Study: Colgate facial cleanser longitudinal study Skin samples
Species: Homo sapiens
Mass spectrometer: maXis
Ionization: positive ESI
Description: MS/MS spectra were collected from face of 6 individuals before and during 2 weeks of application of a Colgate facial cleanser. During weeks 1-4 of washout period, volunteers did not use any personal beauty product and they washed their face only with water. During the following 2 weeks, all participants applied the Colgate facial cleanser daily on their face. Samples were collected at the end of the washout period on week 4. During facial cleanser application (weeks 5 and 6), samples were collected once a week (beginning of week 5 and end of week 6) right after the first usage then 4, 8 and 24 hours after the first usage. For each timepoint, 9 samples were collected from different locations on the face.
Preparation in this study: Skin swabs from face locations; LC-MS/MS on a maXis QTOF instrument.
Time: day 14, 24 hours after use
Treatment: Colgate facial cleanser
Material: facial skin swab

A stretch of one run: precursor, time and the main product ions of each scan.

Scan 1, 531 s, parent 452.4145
226.2143=1.000; 244.2250=0.589; 308.2934=0.309; 227.2185=0.302; 137.1312=0.144; 254.2309=0.120; 327.3028=0.115; 185.1246=0.097; 113.1319=0.092; 123.0416=0.091; 163.0060=0.091; 450.2925=0.091; 280.2749=0.086; 326.3116=0.084; 188.1585=0.083; 245.2224=0.083; 309.2942=0.082; 113.0973=0.079; 349.2435=0.074; 450.1895=0.065; 124.0818=0.064; 171.1428=0.064

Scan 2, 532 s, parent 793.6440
145.1207=1.000; 289.2373=0.234; 175.1344=0.100; 290.2397=0.089; 217.1811=0.067; 146.1257=0.066; 291.2178=0.058; 433.3502=0.053; 361.2974=0.043; 577.4739=0.043; 102.1015=0.031; 103.0749=0.030; 362.2961=0.023; 309.2704=0.023; 791.5421=0.022; 102.0689=0.022; 589.4426=0.022; 790.5726=0.022; 309.2246=0.021; 439.4989=0.021; 750.0782=0.020

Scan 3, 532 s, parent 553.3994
211.1326=1.000; 264.2708=0.446; 551.4614=0.304; 327.3000=0.296; 115.1117=0.264; 261.1877=0.261; 299.1610=0.257; 550.6237=0.229; 193.1156=0.225; 295.1934=0.225; 158.1238=0.222; 133.0818=0.214; 212.2374=0.204; 205.1074=0.193; 269.1796=0.186; 295.2543=0.179; 324.1656=0.175; 435.4268=0.175; 177.1196=0.171; 147.0835=0.168; 115.0762=0.164; 534.5593=0.164

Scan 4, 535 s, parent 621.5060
621.5057=1.000; 619.3677=0.146; 619.4871=0.129; 316.2395=0.108; 233.2033=0.101; 619.4396=0.096; 163.0745=0.092; 558.0178=0.080; 117.0883=0.077; 233.1721=0.075; 347.2467=0.075; 540.0164=0.075; 426.3228=0.071; 265.9555=0.070; 227.1494=0.067; 271.2699=0.064; 559.3336=0.064; 258.1924=0.062; 246.1591=0.059; 248.9183=0.059; 331.2404=0.059; 157.1265=0.056

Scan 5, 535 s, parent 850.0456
808.0041=1.000; 850.0471=0.531; 809.0009=0.228; 675.9763=0.105; 847.6035=0.091; 411.9486=0.066; 175.9883=0.061; 583.9865=0.054; 635.9669=0.052; 248.9351=0.049; 543.9697=0.047; 319.9433=0.046; 810.0352=0.040; 451.9497=0.040; 230.9219=0.040; 299.9255=0.037; 357.9574=0.036; 295.1519=0.035; 191.1232=0.034; 244.2399=0.033; 167.0801=0.032; 431.9458=0.032

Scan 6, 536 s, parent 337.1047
337.1078=1.000; 335.2113=0.470; 247.2335=0.411; 142.1175=0.351; 303.3120=0.344; 109.0674=0.338; 321.3149=0.285; 183.1105=0.265; 268.2650=0.245; 240.2276=0.238; 319.1814=0.139

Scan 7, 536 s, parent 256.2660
256.2677=1.000; 195.1392=0.204; 137.1013=0.169; 219.2128=0.126; 231.9928=0.126; 239.1281=0.124; 223.1782=0.122; 177.1281=0.115; 121.1054=0.110; 211.2059=0.098

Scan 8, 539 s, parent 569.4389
569.4327=1.000; 161.0984=0.154; 310.3044=0.148; 219.1345=0.141; 264.2657=0.137; 193.1218=0.122; 252.2655=0.122; 171.1400=0.120; 552.4966=0.118; 141.1636=0.116; 173.1541=0.110; 205.1973=0.110; 533.4379=0.109; 300.0731=0.107; 169.0301=0.105; 553.4302=0.105; 189.1306=0.101; 251.1993=0.097; 358.2916=0.097; 282.2646=0.092; 553.5238=0.092; 133.0860=0.090

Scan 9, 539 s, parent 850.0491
807.9979=1.000; 850.0468=0.490; 808.9997=0.149; 675.9801=0.102; 846.5944=0.081; 847.6046=0.045; 810.0023=0.036; 359.9425=0.031; 563.9608=0.031; 809.0702=0.027; 563.9861=0.026; 451.9520=0.026; 523.9547=0.025; 583.9702=0.024; 245.9375=0.024; 655.9847=0.023; 543.9679=0.023; 676.9799=0.021

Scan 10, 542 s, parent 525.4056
508.4682=1.000; 523.4045=0.261; 187.0347=0.255; 193.1241=0.239; 124.0819=0.182; 101.0514=0.174; 184.1407=0.171; 197.1337=0.163; 254.2479=0.163; 179.1004=0.158; 157.1222=0.155; 523.4442=0.155; 282.2856=0.141; 236.2399=0.139; 405.3611=0.139; 450.4093=0.136; 159.1147=0.125; 328.2470=0.125; 161.0970=0.120; 313.2018=0.117; 256.2190=0.114; 269.2050=0.114

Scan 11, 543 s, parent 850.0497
808.0053=1.000; 850.0493=0.426; 809.0044=0.169; 675.9854=0.112; 319.9334=0.051; 299.9299=0.045; 583.9702=0.032; 245.9408=0.030; 227.9254=0.030; 228.9145=0.027; 117.0896=0.026; 236.9608=0.025; 563.9766=0.025; 543.9707=0.025; 175.1279=0.024; 676.9822=0.023; 359.9493=0.022

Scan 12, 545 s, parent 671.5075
671.5084=1.000; 175.1315=0.115; 117.0865=0.101; 281.2398=0.090; 633.4201=0.087; 157.1203=0.086; 165.1254=0.086; 193.1073=0.085; 187.1362=0.080; 295.2616=0.073; 469.3336=0.071; 415.3160=0.069; 505.3629=0.069; 263.1849=0.067; 233.1694=0.066; 309.1749=0.066; 320.2552=0.064; 669.5140=0.064; 115.0737=0.062; 251.1888=0.062; 373.0828=0.059; 440.3947=0.059

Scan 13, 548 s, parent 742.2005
299.0643=1.000; 429.0935=0.585; 503.1067=0.579; 233.1753=0.481; 175.1384=0.274; 301.0586=0.240; 369.1241=0.238; 359.0422=0.234; 221.0866=0.229; 262.1922=0.209; 505.1038=0.209; 300.0662=0.204; 222.0885=0.184; 504.1230=0.184; 203.1257=0.179; 283.1799=0.170; 356.0603=0.170; 239.0912=0.166; 430.0905=0.166; 643.3782=0.156; 286.0121=0.154; 327.9564=0.152

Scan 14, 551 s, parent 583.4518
583.4510=1.000; 311.2542=0.101; 563.5278=0.047; 221.1522=0.046; 280.2659=0.046; 99.1162=0.043; 129.0558=0.037; 313.2737=0.035; 580.5276=0.035; 296.2753=0.030; 101.0597=0.030; 233.2268=0.028; 331.2645=0.028; 227.1246=0.026; 307.2597=0.025; 279.1939=0.023; 317.3043=0.022; 581.4642=0.021; 290.2864=0.021; 267.0801=0.020; 251.2299=0.020; 485.3430=0.020

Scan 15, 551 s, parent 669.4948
669.4868=1.000; 241.2481=0.102; 167.1023=0.096; 257.2732=0.089; 349.2383=0.085; 175.1306=0.079; 191.1250=0.077; 200.1193=0.077; 667.5712=0.075; 432.1061=0.072; 295.1884=0.068; 159.1012=0.066; 328.0780=0.066; 515.3141=0.066; 667.4639=0.066; 191.0893=0.059; 233.1699=0.059; 266.2409=0.059; 481.3860=0.057; 407.2940=0.053; 309.2751=0.050; 275.1495=0.048

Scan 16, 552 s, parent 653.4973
653.4916=1.000; 134.0656=0.031; 117.0910=0.029; 524.3808=0.027; 412.3780=0.027; 280.2635=0.026; 400.2778=0.026; 177.1136=0.025; 291.2133=0.025; 176.1250=0.024; 411.3514=0.023; 274.2574=0.022; 257.2523=0.021; 303.1362=0.021; 175.1401=0.020; 284.2632=0.020; 87.0422=0.020; 650.5187=0.020; 257.1761=0.019; 203.1239=0.019; 286.1142=0.019; 353.2618=0.019

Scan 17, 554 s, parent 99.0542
99.0579=1.000; 98.0664=0.591; 99.0799=0.378

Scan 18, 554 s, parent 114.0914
114.0908=1.000; 113.0730=0.161

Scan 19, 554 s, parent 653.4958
653.4926=1.000; 173.1532=0.188; 267.2360=0.095; 184.1146=0.073; 349.2622=0.072; 532.3836=0.066; 407.3051=0.061; 167.0746=0.055; 213.2209=0.055; 411.3644=0.055; 155.1119=0.054; 281.2428=0.053; 337.2865=0.053; 281.2597=0.050; 175.1417=0.049; 553.2296=0.047; 632.5718=0.047; 117.0932=0.046; 118.0930=0.045; 125.0786=0.044; 115.1125=0.044; 291.2319=0.042

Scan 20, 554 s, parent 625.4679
625.4625=1.000; 198.2284=0.251; 622.5187=0.204; 256.2695=0.156; 177.1422=0.115; 117.0872=0.112; 314.3108=0.096; 99.0476=0.093; 213.0490=0.086; 247.1550=0.086; 313.3075=0.086; 623.0303=0.086; 114.1328=0.085; 109.0973=0.083; 197.2226=0.083; 279.1843=0.081; 127.1478=0.078; 151.1158=0.076; 134.0896=0.073; 337.2330=0.071; 197.1156=0.068; 331.9484=0.068

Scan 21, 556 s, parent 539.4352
250.2518=1.000; 522.4901=0.872; 536.5670=0.438; 282.2917=0.376; 183.1071=0.354; 313.2606=0.341; 523.4845=0.310; 264.2629=0.305; 381.2888=0.301; 504.4703=0.292; 327.2577=0.288; 227.0390=0.279; 205.1118=0.274; 81.0715=0.243; 177.1016=0.239; 270.2829=0.239; 239.2543=0.226; 506.4793=0.226; 238.2508=0.221; 505.1193=0.221; 223.1536=0.212; 537.5604=0.212

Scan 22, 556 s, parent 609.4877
607.9554=1.000; 335.2979=0.984; 261.1848=0.954; 313.2749=0.924; 197.1572=0.831; 243.2238=0.831; 475.2776=0.815; 592.5222=0.723; 95.0814=0.708; 226.8660=0.677; 337.2788=0.677; 139.0773=0.631; 328.3204=0.631; 215.1689=0.600; 327.1976=0.585; 566.4327=0.585; 530.0235=0.569; 229.1179=0.554; 157.1193=0.539; 571.5118=0.539; 606.6803=0.539; 483.9411=0.523

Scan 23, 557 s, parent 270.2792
270.2755=1.000; 205.1720=0.157; 189.0777=0.130; 229.2074=0.096; 268.2625=0.094; 183.1292=0.080; 247.2249=0.077

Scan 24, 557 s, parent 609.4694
251.1975=1.000; 167.1088=0.889; 307.2480=0.753; 249.1698=0.703; 446.1380=0.691; 293.1781=0.642; 309.3174=0.642; 171.0831=0.605; 280.2698=0.593; 283.2625=0.593; 411.3634=0.593; 163.1098=0.580; 485.9286=0.556; 205.1173=0.519; 472.4568=0.519; 574.4561=0.519; 369.3355=0.494; 411.2982=0.494; 323.1870=0.457; 359.0960=0.457; 274.2129=0.432; 331.2206=0.407

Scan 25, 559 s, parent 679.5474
679.5477=1.000; 269.2428=0.135; 677.4065=0.097; 677.5955=0.080; 159.1133=0.060; 115.1101=0.059; 597.9333=0.056; 157.1198=0.053; 227.2051=0.052; 661.4313=0.048; 175.1152=0.043; 620.5205=0.043; 254.2133=0.042; 560.3643=0.041; 281.2182=0.041; 326.0779=0.039; 171.1418=0.038; 509.1956=0.036; 321.2184=0.034; 637.5147=0.034; 401.2429=0.032; 176.1371=0.031

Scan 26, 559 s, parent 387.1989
387.1995=1.000; 99.0427=0.229; 343.1052=0.200; 311.1487=0.178; 385.2575=0.178; 309.2102=0.171; 339.3388=0.171; 201.1138=0.167; 385.3416=0.164; 283.2513=0.138; 385.1578=0.131; 342.1762=0.095; 346.6703=0.080; 327.0824=0.076; 285.9945=0.062

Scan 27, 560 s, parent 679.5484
679.5435=1.000; 171.1435=0.089; 269.2505=0.079; 619.5134=0.064; 87.0433=0.060; 117.0905=0.059; 115.1142=0.056; 175.1319=0.054; 199.1657=0.053; 399.2281=0.053; 197.2301=0.050; 421.2914=0.049; 349.2491=0.048; 605.4887=0.048; 313.3052=0.046; 313.3256=0.045; 677.4063=0.045; 115.0713=0.043; 293.1695=0.043; 157.1167=0.043; 297.2807=0.041; 601.4227=0.041

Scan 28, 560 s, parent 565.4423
565.4424=1.000; 117.0865=0.129; 349.2659=0.124; 550.5793=0.080; 311.3067=0.077; 282.2873=0.076; 101.0972=0.072; 313.2708=0.072; 249.1801=0.071; 416.2682=0.067; 115.0792=0.065; 310.3110=0.065; 343.2809=0.063; 283.2585=0.062; 311.2530=0.062; 154.0543=0.057; 233.1698=0.057; 175.1317=0.055; 262.2571=0.053; 261.1809=0.052; 309.3203=0.052; 505.4387=0.052

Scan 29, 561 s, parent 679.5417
679.5463=1.000; 677.4108=0.144; 175.1352=0.084; 255.2604=0.072; 620.5027=0.071; 117.0925=0.068; 269.2524=0.067; 241.9062=0.065; 139.1151=0.059; 305.2561=0.057; 341.1214=0.054; 179.1080=0.053; 662.4572=0.052; 173.1485=0.050; 185.1618=0.046; 195.1493=0.046; 115.0771=0.044; 286.2731=0.044; 181.0808=0.044; 333.2813=0.041; 233.1729=0.040; 677.5247=0.040

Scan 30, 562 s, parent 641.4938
641.5016=1.000; 497.3691=0.088; 289.0784=0.084; 371.2425=0.080; 389.2710=0.078; 213.1474=0.065; 247.1751=0.062; 387.2289=0.062; 211.0913=0.061; 342.3069=0.059; 299.0598=0.057; 273.2042=0.055; 621.5308=0.054; 111.1234=0.051; 173.1585=0.051; 373.2236=0.051; 311.2514=0.049; 175.1347=0.047; 327.2122=0.047; 357.1443=0.046; 281.2578=0.044; 358.3568=0.044

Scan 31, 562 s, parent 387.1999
385.2975=1.000; 341.1993=0.615; 385.2443=0.441; 97.0625=0.338; 158.1193=0.297; 385.3376=0.272; 149.0914=0.256; 151.1072=0.231; 174.1320=0.231; 367.2914=0.164; 314.9841=0.118; 316.1898=0.113

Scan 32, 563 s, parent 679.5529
679.5549=1.000; 231.1947=0.187; 173.1523=0.181; 313.3150=0.147; 290.2137=0.103; 227.1448=0.094; 677.4111=0.091; 147.1038=0.090; 283.2500=0.090; 256.2780=0.078; 677.5027=0.076; 117.0913=0.071; 197.2228=0.069; 132.0729=0.068; 157.0860=0.064; 333.9159=0.063; 282.2501=0.059; 255.2567=0.058; 327.2558=0.058; 233.1714=0.054; 249.1817=0.054; 251.1783=0.054

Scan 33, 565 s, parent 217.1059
217.1050=1.000; 217.0384=0.177

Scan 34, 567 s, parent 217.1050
217.1046=1.000; 177.1268=0.335

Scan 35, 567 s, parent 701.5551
701.5533=1.000; 699.5405=0.314; 699.4565=0.066; 313.3093=0.061; 699.2159=0.060; 280.2653=0.058; 447.2955=0.057; 141.0575=0.055; 117.0837=0.048; 175.0573=0.048; 698.5981=0.046; 159.1384=0.046; 443.2780=0.044; 101.0952=0.042; 625.3799=0.037; 187.1472=0.036; 281.2393=0.036; 313.1924=0.036; 412.3548=0.035; 692.4330=0.035; 315.1267=0.033; 315.2161=0.031

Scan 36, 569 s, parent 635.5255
635.5175=1.000; 411.3738=0.116; 327.3330=0.108; 213.1840=0.072; 283.2642=0.057; 109.0626=0.052; 269.2854=0.050; 503.3871=0.049; 360.2546=0.044; 211.2431=0.043; 633.4704=0.041; 284.2625=0.040; 253.2167=0.040; 295.1205=0.039; 121.1007=0.035; 467.4132=0.034; 555.4841=0.033; 171.1438=0.031; 228.1966=0.031; 328.3345=0.031; 615.5725=0.030; 154.9305=0.030

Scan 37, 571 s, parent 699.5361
699.5363=1.000; 176.1411=0.042; 201.1218=0.042; 161.1140=0.040; 405.1861=0.038; 283.2576=0.037; 696.6034=0.037; 697.4949=0.036; 259.1062=0.035; 697.5297=0.035; 524.4811=0.034; 242.1132=0.031; 204.9962=0.029; 285.2766=0.029; 465.3172=0.029; 355.2434=0.028; 533.4359=0.028; 307.2741=0.027; 567.4490=0.027; 128.0553=0.027; 253.1953=0.027; 412.0468=0.027

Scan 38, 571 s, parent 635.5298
117.0927=1.000; 270.2840=0.586; 93.0693=0.505; 283.2603=0.468; 269.2856=0.459; 386.2877=0.382; 327.3322=0.350; 310.2353=0.318; 201.1752=0.273; 175.1374=0.255; 239.9485=0.250; 97.0678=0.241; 320.1416=0.227; 213.1049=0.214; 321.2481=0.195; 632.4183=0.191; 633.5215=0.186; 551.0759=0.182; 325.2650=0.173; 333.2479=0.173; 411.3550=0.173; 525.4281=0.173

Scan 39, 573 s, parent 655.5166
655.5123=1.000; 228.2129=0.028; 200.1121=0.027; 653.5269=0.024; 308.2784=0.022; 327.3249=0.020; 175.1312=0.019; 261.1511=0.019; 284.2666=0.019; 293.2052=0.019; 181.0791=0.018; 81.0692=0.018; 352.3125=0.016; 636.5303=0.015; 117.0868=0.014; 317.0356=0.013; 575.4611=0.013; 397.2844=0.011; 283.2621=0.011; 319.2265=0.010; 411.3689=0.010; 327.1367=0.009

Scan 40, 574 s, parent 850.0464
808.0009=1.000; 850.0451=0.367; 809.0001=0.208; 675.9843=0.126; 245.9388=0.076; 655.9802=0.074; 299.9247=0.067; 847.6392=0.067; 359.9406=0.053; 445.1299=0.051; 543.9575=0.049; 173.1529=0.048; 175.1307=0.046; 285.0139=0.046; 233.1677=0.043; 355.0697=0.043; 228.9147=0.042; 789.9886=0.041; 411.9476=0.038; 846.6419=0.037; 87.0420=0.037; 246.9204=0.036

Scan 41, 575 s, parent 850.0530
807.9995=1.000; 850.0533=0.329; 809.0185=0.164; 173.1536=0.133; 675.9833=0.128; 543.9501=0.112; 248.9161=0.104; 255.2374=0.081; 175.1335=0.067; 805.5531=0.061; 695.9942=0.058; 291.2290=0.055; 411.9497=0.055; 108.0884=0.052; 655.9681=0.051; 288.0047=0.049; 847.6325=0.049; 229.9215=0.047; 328.9624=0.045; 101.0970=0.045; 211.1427=0.044; 177.1481=0.043

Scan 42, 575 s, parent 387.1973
387.1990=1.000; 285.1884=0.345; 339.3558=0.335; 100.0451=0.325; 250.9991=0.320; 340.3406=0.320; 135.1157=0.306; 385.1836=0.272; 315.1784=0.228; 245.1470=0.204; 385.2869=0.194; 385.3277=0.189; 269.2704=0.165; 326.1555=0.165; 283.2649=0.160; 341.1805=0.083; 98.0635=0.073

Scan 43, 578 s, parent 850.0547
808.0063=1.000; 850.0470=0.362; 809.0079=0.194; 675.9767=0.146; 563.9664=0.105; 317.9410=0.080; 319.9386=0.068; 543.9626=0.061; 175.9912=0.046; 173.1533=0.045; 175.1392=0.044; 349.2620=0.043; 236.9657=0.042; 117.0897=0.038; 655.9821=0.038; 115.1123=0.035; 805.5225=0.034; 452.9379=0.034; 544.9676=0.033; 247.9322=0.033; 584.0053=0.033; 133.0868=0.031

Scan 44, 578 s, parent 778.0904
693.9937=1.000; 778.0808=0.416; 317.9435=0.300; 736.0370=0.262; 281.2467=0.222; 694.9825=0.157; 227.2021=0.154; 337.9565=0.154; 397.2729=0.152; 452.2524=0.148; 561.9741=0.143; 289.2332=0.141; 579.9805=0.137; 157.1166=0.135; 298.9383=0.126; 99.0805=0.125; 227.9300=0.125; 248.9954=0.123; 407.3403=0.121; 118.0941=0.117; 748.3904=0.114; 371.3527=0.112

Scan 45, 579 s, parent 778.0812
693.9900=1.000; 778.0847=0.392; 736.0469=0.249; 281.2508=0.156; 521.9631=0.155; 233.1756=0.126; 357.9481=0.115; 237.1483=0.109; 291.2201=0.101; 125.0723=0.100; 282.2497=0.100; 175.1333=0.094; 255.1706=0.094; 335.9644=0.094; 393.2648=0.083; 337.9392=0.082; 116.0767=0.081; 327.2043=0.081; 453.9595=0.080; 301.2659=0.075; 215.1423=0.072; 328.2158=0.072

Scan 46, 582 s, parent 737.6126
255.2709=1.000; 313.3056=0.599; 197.2231=0.560; 199.1724=0.336; 233.1687=0.331; 117.0906=0.299; 175.1092=0.224; 327.3218=0.198; 358.3539=0.198; 241.2112=0.188; 256.2832=0.188; 314.2940=0.164; 343.2848=0.159; 155.1917=0.154; 735.5697=0.147; 189.1318=0.145; 290.2945=0.142; 346.2208=0.140; 308.2333=0.133; 487.4360=0.133; 270.2932=0.130; 735.7258=0.130

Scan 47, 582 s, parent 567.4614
282.2795=1.000; 567.4607=0.898; 310.3129=0.820; 565.5709=0.782; 327.3427=0.417; 283.2849=0.284; 281.2976=0.240; 299.3085=0.240; 311.3124=0.163; 309.3303=0.144; 281.2399=0.106; 298.3034=0.087; 237.2227=0.086; 267.2302=0.083; 117.0885=0.079; 295.2760=0.065; 300.2942=0.065; 411.3752=0.065; 565.5057=0.060; 277.2223=0.059; 295.2645=0.059; 244.2290=0.056

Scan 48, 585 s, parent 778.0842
693.9845=1.000; 778.0840=0.242; 736.0384=0.214; 429.9670=0.175; 694.9919=0.145; 561.9754=0.104; 173.1568=0.102; 236.9802=0.085; 469.9442=0.085; 737.0334=0.085; 235.9797=0.079; 259.1721=0.079; 267.2347=0.076; 315.9565=0.076; 157.1217=0.074; 738.0239=0.074; 503.3399=0.073; 337.9518=0.071; 467.9693=0.066; 98.0915=0.064; 183.2179=0.064; 409.9503=0.063

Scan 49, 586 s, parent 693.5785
693.5699=1.000; 327.3291=0.240; 117.0931=0.167; 227.2021=0.145; 264.2714=0.110; 233.1826=0.091; 252.2773=0.089; 328.3239=0.088; 367.2799=0.075; 213.2221=0.074; 175.1315=0.073; 443.3903=0.071; 385.3669=0.070; 251.1854=0.068; 273.1899=0.067; 124.0846=0.063; 211.2475=0.063; 312.2980=0.062; 200.1754=0.060; 230.1413=0.059; 282.2565=0.059; 295.2273=0.059

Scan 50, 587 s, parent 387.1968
387.2004=1.000; 341.1846=0.207; 116.1076=0.161; 350.2802=0.113; 309.1651=0.112; 321.1623=0.101; 181.1215=0.099; 317.1775=0.096; 385.2058=0.090; 255.1250=0.076; 174.9900=0.067; 282.2823=0.062; 367.4037=0.062

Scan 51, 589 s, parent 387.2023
387.1986=1.000; 385.2446=0.344; 297.1691=0.299; 385.3145=0.216; 153.0918=0.202; 235.1659=0.166; 141.0857=0.144; 88.1119=0.116; 211.0077=0.111; 385.1513=0.102; 341.1902=0.086

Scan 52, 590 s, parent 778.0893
693.9883=1.000; 736.0318=0.338; 317.9489=0.203; 695.0187=0.171; 208.9243=0.164; 409.9630=0.160; 561.9713=0.143; 694.9944=0.140; 253.2278=0.130; 246.9236=0.126; 449.9825=0.126; 134.0930=0.114; 175.1335=0.109; 315.9393=0.107; 285.9942=0.102; 541.4938=0.102; 236.2346=0.099; 243.9402=0.097; 255.9369=0.097; 261.1766=0.097; 225.1799=0.087; 523.9844=0.085

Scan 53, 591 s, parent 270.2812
270.2775=1.000; 233.1517=0.190; 159.1227=0.139; 209.1144=0.098; 195.1473=0.071; 251.1726=0.069; 81.9986=0.032

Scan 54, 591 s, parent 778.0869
693.9870=1.000; 736.0439=0.356; 561.9750=0.269; 778.0970=0.239; 579.9777=0.147; 695.0131=0.121; 173.1519=0.087; 97.0676=0.078; 235.9925=0.077; 245.9344=0.077; 775.6022=0.077; 541.9724=0.075; 227.2320=0.072; 235.9730=0.072; 259.1805=0.066; 254.9660=0.065; 449.9640=0.064; 367.2012=0.062; 393.3557=0.062; 338.9199=0.060; 430.9284=0.060; 694.1523=0.060

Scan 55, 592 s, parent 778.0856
693.9897=1.000; 778.0794=0.504; 736.0331=0.386; 449.9619=0.163; 254.9741=0.129; 694.9980=0.110; 186.1045=0.108; 115.1063=0.106; 363.1879=0.100; 315.9388=0.092; 427.9539=0.091; 232.9159=0.087; 523.4214=0.084; 255.2664=0.081; 357.9545=0.080; 441.2827=0.080; 347.9818=0.079; 562.9624=0.078; 246.9296=0.072; 716.5740=0.071; 277.0088=0.070; 506.3329=0.068

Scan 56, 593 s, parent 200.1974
200.1983=1.000; 200.1625=0.129

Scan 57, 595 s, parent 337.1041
337.1055=1.000; 335.2317=0.126; 179.1448=0.119; 95.0829=0.104; 221.1199=0.099; 97.1035=0.076; 109.1054=0.073; 322.3078=0.073; 303.2038=0.070; 224.1451=0.050; 321.3049=0.043

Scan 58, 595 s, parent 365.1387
365.1366=1.000; 203.0454=0.256; 196.1102=0.242; 338.9164=0.206; 285.1353=0.202; 317.9330=0.152; 363.1470=0.152; 336.9011=0.134; 363.2153=0.130; 363.3654=0.069; 284.1676=0.040

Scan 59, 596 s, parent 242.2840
242.2865=1.000; 174.9364=0.216; 192.9949=0.187; 119.0888=0.146; 240.2297=0.142; 90.9726=0.131; 107.9615=0.117; 220.0122=0.117; 153.0900=0.115; 220.0391=0.115; 193.0190=0.104; 106.9536=0.090; 179.0036=0.079

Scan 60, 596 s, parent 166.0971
149.0871=1.000; 124.0858=0.542; 125.0846=0.534; 126.0752=0.517; 107.0545=0.441; 148.0900=0.322; 125.9057=0.093

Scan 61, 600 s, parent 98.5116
87.0020=1.000; 96.0108=0.311; 92.9452=0.282; 77.9958=0.145; 90.0019=0.128; 88.0029=0.106
